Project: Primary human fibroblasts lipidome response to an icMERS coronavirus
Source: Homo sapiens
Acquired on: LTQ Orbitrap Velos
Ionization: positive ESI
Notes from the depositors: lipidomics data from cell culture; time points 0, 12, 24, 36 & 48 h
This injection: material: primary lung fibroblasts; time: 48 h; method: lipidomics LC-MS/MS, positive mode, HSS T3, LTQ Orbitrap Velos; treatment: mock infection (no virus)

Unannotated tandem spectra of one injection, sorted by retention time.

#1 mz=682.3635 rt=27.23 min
strong (>30%): 637.396 665.534
medium (5-30%): 594.548 595.497 597.435 673.768
weak (<5%): 383.352

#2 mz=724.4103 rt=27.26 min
strong (>30%): 600.613 664.555 680.226 706.150 707.481
medium (5-30%): 283.226 315.245 411.816 433.785 439.411 484.575 498.429 515.340 571.206 577.695 587.570 594.474 599.721 615.483 626.469 638.920 661.682 663.738 665.525 666.635 677.433 679.474 706.767

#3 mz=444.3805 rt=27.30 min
strong (>30%): 384.160 399.414 426.454 427.308 429.159
medium (5-30%): 123.161 129.012 178.081 185.107 224.173 253.199 267.077 279.263 321.328 324.382 346.171 355.431 359.357 360.068 363.346 370.453 381.291 385.153 387.347 388.191 398.714 403.238 409.352

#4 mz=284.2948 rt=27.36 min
strong (>30%): 284.292
medium (5-30%): 224.173 242.290 266.165 267.270
weak (<5%): 96.045 127.083 141.085 142.055 144.141 157.998 161.994 167.890 170.165 178.141 180.114 194.215 196.082 199.849 222.843 225.071 226.224 239.271 241.070 249.257 255.180 256.857 268.197

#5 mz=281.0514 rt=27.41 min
strong (>30%): 281.051
weak (<5%): 95.085 97.101 109.101 123.117 144.898 222.812 245.227 263.236 265.021

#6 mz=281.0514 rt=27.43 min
strong (>30%): 263.211
medium (5-30%): 95.084 109.099 111.098 123.117 137.128 165.143 167.122 179.142 207.256 221.115 223.153 225.089 235.245 245.225 264.141
weak (<5%): 151.148 153.194 266.972

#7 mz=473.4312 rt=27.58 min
strong (>30%): 417.199 455.485 456.425
medium (5-30%): 139.091 180.978 237.218 267.228 328.966 337.365 338.291 347.179 351.204 371.427 374.439 388.168 397.248 410.419 411.110 413.204 414.323 415.321 427.482 429.299 431.253 437.416 438.492 442.304 457.293

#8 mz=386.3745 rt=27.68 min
strong (>30%): 326.362 369.366
medium (5-30%): 195.043 201.198 204.205 207.256 218.253 240.302 242.088 256.248 266.246 272.298 289.310 291.247 297.257 298.361 301.347 302.140 305.178 312.343 322.953 327.284 328.362 330.295 331.290 341.350 342.031 378.117

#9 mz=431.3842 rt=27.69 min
strong (>30%): 98.984 311.294 312.298 313.302
medium (5-30%): 95.085 128.954 133.085 142.930 166.050 178.085 208.953 210.950 261.140 269.733 349.268 363.355 372.288 387.330 388.313 428.829 431.390

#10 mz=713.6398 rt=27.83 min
strong (>30%): 500.520 609.953 653.549 654.456 655.634 695.065 695.766 696.879 697.640
medium (5-30%): 184.062 228.147 321.193 440.658 453.444 509.453 525.309 543.466 549.615 598.359 601.602 613.783 627.384 628.457 629.558 656.516 670.409 681.211 682.503

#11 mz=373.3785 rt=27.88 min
strong (>30%): 105.044 149.062 176.116 246.961 284.266 312.319 322.102 343.275 344.668 366.373 371.273

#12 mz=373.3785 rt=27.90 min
strong (>30%): 328.259 355.321 356.344
medium (5-30%): 120.952 122.997 129.027 189.186 191.060 201.105 219.076 235.272 254.249 275.184 277.231 284.195 285.060 289.284 303.204 310.227 311.351 315.231 316.160 317.197 327.235 329.368 331.168 345.245 357.119

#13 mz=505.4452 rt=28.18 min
strong (>30%): 281.196 393.321 505.446
medium (5-30%): 140.107 239.198 351.323
weak (<5%): 266.172 433.402

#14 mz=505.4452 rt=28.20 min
strong (>30%): 281.141 393.327
medium (5-30%): 239.190 240.081 351.398 394.292 428.374 447.397 487.398 488.402
weak (<5%): 445.316

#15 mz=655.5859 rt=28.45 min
strong (>30%): 312.298 363.106 477.490 571.330 597.449 599.472 610.590 637.594 638.572
medium (5-30%): 311.293 329.178 373.262 377.194 437.788 447.376 466.432 467.175 495.252 538.581 541.528 552.560 568.962 591.383 592.557 595.426 606.767 611.618 620.568

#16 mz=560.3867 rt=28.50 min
strong (>30%): 473.369 497.355 515.516 542.769 543.591
medium (5-30%): 184.138 260.972 313.181 320.369 359.268 383.445 391.859 397.430 455.514 461.742 475.285 477.899 479.752 498.152 500.310 501.269 502.502 517.375 519.409 524.429 525.337 541.582 552.029

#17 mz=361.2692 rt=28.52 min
strong (>30%): 305.104 343.349
medium (5-30%): 85.037 115.063 116.099 132.173 137.018 151.104 165.105 249.272 263.004 287.298 301.225 302.138 306.143 319.140 344.194 359.388
weak (<5%): 119.014 299.323 307.076

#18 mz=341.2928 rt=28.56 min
strong (>30%): 341.292
weak (<5%): 97.958 107.985 122.957 123.883 128.953 132.150 150.999 157.116 190.042 234.918 246.113 257.712 296.293 323.314 334.047

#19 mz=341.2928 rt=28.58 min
strong (>30%): 323.283
medium (5-30%): 239.285 267.312 271.283 295.296 296.862 299.313 305.381 324.159 325.049 326.105
weak (<5%): 145.117 240.297

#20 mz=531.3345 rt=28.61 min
strong (>30%): 169.820 220.829 284.340 350.002 361.267 368.279 432.137 448.456 472.286 484.259

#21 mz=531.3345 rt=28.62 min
strong (>30%): 446.366 473.521 475.396 513.464 514.498
medium (5-30%): 193.079 238.899 244.108 265.330 287.223 349.360 361.325 363.232 396.747 405.470 427.378 443.264 447.113 449.276 450.208 470.799 471.402 472.425 487.456 495.449 499.478 501.403 522.682

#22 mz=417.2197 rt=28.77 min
strong (>30%): 361.193
medium (5-30%): 305.198 319.247 363.246 375.252 399.480
weak (<5%): 219.219 359.276

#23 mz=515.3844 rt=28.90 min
strong (>30%): 430.383 455.420 459.365 497.538
medium (5-30%): 229.135 277.193 293.122 295.310 327.325 337.368 347.266 353.373 373.252 399.152 413.281 429.778 431.446 437.263 444.441 454.714 457.414 458.413 470.457 471.159 473.366 474.036 487.454 507.022

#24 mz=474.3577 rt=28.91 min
strong (>30%): 195.138 196.141
medium (5-30%): 419.225
weak (<5%): 151.148 363.162

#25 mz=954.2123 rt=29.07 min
strong (>30%): 580.207 598.277
medium (5-30%): 340.060 937.080

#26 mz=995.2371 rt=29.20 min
strong (>30%): 977.811 978.753
medium (5-30%): 241.103 386.344 531.538 541.191 612.538 628.124 639.507 652.720 835.207 845.874 866.783 874.464 898.788 910.600 937.259 951.718 976.922
weak (<5%): 533.081 582.530 696.291 730.858 837.646

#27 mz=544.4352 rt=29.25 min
strong (>30%): 526.390 527.427
medium (5-30%): 167.951 271.203 389.419 397.398 419.374 430.388 445.513 459.261 463.271 469.347 481.419 484.358 485.448 486.381 487.454 494.352 496.466 497.459 499.136 501.291 508.768 509.565 516.493
weak (<5%): 305.945 468.113 500.410

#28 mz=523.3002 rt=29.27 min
strong (>30%): 325.209 401.255
medium (5-30%): 117.000 193.061 221.112 309.218 505.387

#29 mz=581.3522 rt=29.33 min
strong (>30%): 525.280 563.544
medium (5-30%): 227.196 317.179 365.399 421.688 423.391 430.846 437.299 463.528 493.413 496.112 497.687 499.437 505.561 507.534 521.469 522.389 523.427 526.444 535.574 537.183 543.470 545.632 562.596 564.299 565.253 573.567

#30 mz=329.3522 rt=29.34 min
strong (>30%): 98.984 273.112
medium (5-30%): 156.175 174.990 209.097 212.236 217.050 226.886 255.120 311.165 311.311
weak (<5%): 301.330

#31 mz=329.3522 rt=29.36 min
strong (>30%): 252.986 273.121
medium (5-30%): 175.015 217.082 231.210 251.046 255.176 268.323 274.144 312.324 329.353

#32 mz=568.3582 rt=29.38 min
strong (>30%): 523.328 551.509
medium (5-30%): 284.289 285.247 449.370 505.527 510.457 522.501 550.471
weak (<5%): 483.059 507.444

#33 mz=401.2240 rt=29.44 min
strong (>30%): 311.294 401.223
medium (5-30%): 312.298 345.161

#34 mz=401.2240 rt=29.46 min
strong (>30%): 311.289 345.167
medium (5-30%): 312.265 346.168 383.240
weak (<5%): 193.040

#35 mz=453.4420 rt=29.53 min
strong (>30%): 435.494
medium (5-30%): 309.361 341.333 369.134 379.354 393.296 397.366 436.495
weak (<5%): 223.217 225.249

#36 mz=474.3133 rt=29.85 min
strong (>30%): 325.326 418.383 457.354
medium (5-30%): 362.223 456.344 466.201
weak (<5%): 388.930 416.447

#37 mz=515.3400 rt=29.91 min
strong (>30%): 459.381 497.363 498.349
medium (5-30%): 241.178 281.344 295.273 321.260 343.287 361.410 383.312 413.286 427.389 429.470 430.279 441.389 443.274 450.880 455.374 457.405 469.400 470.839 478.698 479.685 496.465 499.343
weak (<5%): 400.480 437.469 454.655

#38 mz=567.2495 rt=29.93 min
strong (>30%): 322.007 549.746 550.421
medium (5-30%): 211.208 311.364 312.240 340.299 507.399 508.528 509.315 522.703 548.867
weak (<5%): 504.559

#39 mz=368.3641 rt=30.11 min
strong (>30%): 350.370
medium (5-30%): 132.061 179.963 294.354 295.298 309.197 310.195 311.324 313.278 326.302 351.411
weak (<5%): 298.250

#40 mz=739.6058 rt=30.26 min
strong (>30%): 399.379 665.647 721.655
medium (5-30%): 247.265 345.166 378.938 381.007 429.112 455.449 471.482 508.442 539.443 547.560 556.541 613.509 627.714 636.586 655.495 662.669 666.262 676.406 679.635 680.527 681.719 695.332 709.408 722.653 724.576

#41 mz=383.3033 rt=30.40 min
strong (>30%): 323.236 365.277
medium (5-30%): 109.142 156.984 163.135 165.195 169.090 183.119 228.131 235.078 249.262 253.194 257.185 283.287 287.268 291.189 295.055 309.229 319.239 320.990 324.396 325.388 327.252 337.349 339.352 341.337 354.341
weak (<5%): 348.272

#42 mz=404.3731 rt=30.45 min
strong (>30%): 330.246
medium (5-30%): 137.019 329.242

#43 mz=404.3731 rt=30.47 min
strong (>30%): 330.288
medium (5-30%): 136.945 329.294 331.359 386.389 387.468
weak (<5%): 138.080

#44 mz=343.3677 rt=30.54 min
strong (>30%): 269.248 287.278 311.247
medium (5-30%): 81.028 81.984 85.081 95.118 96.075 97.038 109.067 111.119 112.099 123.118 124.102 126.082 137.025 138.048 153.138 166.214 181.129 240.214 249.277 251.271 267.294 268.264 283.230 286.257 293.290

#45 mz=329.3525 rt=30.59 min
strong (>30%): 98.984
medium (5-30%): 154.165 174.992 209.097 213.268 226.886 238.788 255.121 264.332 268.262 287.248

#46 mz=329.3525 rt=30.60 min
strong (>30%): 251.079 253.000 284.342 311.301
medium (5-30%): 165.155 175.127 176.953 183.091 191.179 195.217 203.098 209.154 219.160 252.094 255.009 269.201 273.224 283.327 301.250 312.324 313.093 320.786
weak (<5%): 111.036 128.911 201.207 217.186

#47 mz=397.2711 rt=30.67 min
strong (>30%): 323.283 379.358
medium (5-30%): 123.074 137.038 253.152 271.228 334.297 355.365 361.368 365.419 369.444 380.373
weak (<5%): 141.107 155.103 197.062 259.311 267.273 280.175 324.285 341.353 353.933

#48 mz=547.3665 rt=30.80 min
strong (>30%): 462.200 487.397 488.655 489.540 529.532 530.486
medium (5-30%): 170.007 180.155 187.114 385.224 386.454 394.106 404.423 405.388 428.497 435.188 459.398 464.467 483.564 484.376 491.478 508.988 515.478 517.566 526.899 528.634 532.449 539.076

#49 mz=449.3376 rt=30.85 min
strong (>30%): 393.211 431.444
medium (5-30%): 165.130 349.213 364.895 389.391 403.477 432.396
weak (<5%): 123.071 327.363 407.407 433.217 440.464

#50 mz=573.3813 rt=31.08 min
strong (>30%): 384.373 513.207 515.289 517.464 554.930 555.600 556.553
medium (5-30%): 267.215 293.172 372.440 379.451 415.492 421.115 430.343 441.325 455.354 484.675 488.084 497.483 502.188 512.057 527.509 529.093 537.585 545.643 554.285 560.674 565.093

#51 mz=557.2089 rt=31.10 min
strong (>30%): 540.113
medium (5-30%): 183.088 340.105
weak (<5%): 538.769
